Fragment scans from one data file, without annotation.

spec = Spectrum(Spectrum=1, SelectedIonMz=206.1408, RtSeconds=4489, mz=np.array([206.141]), int=np.array([999]))
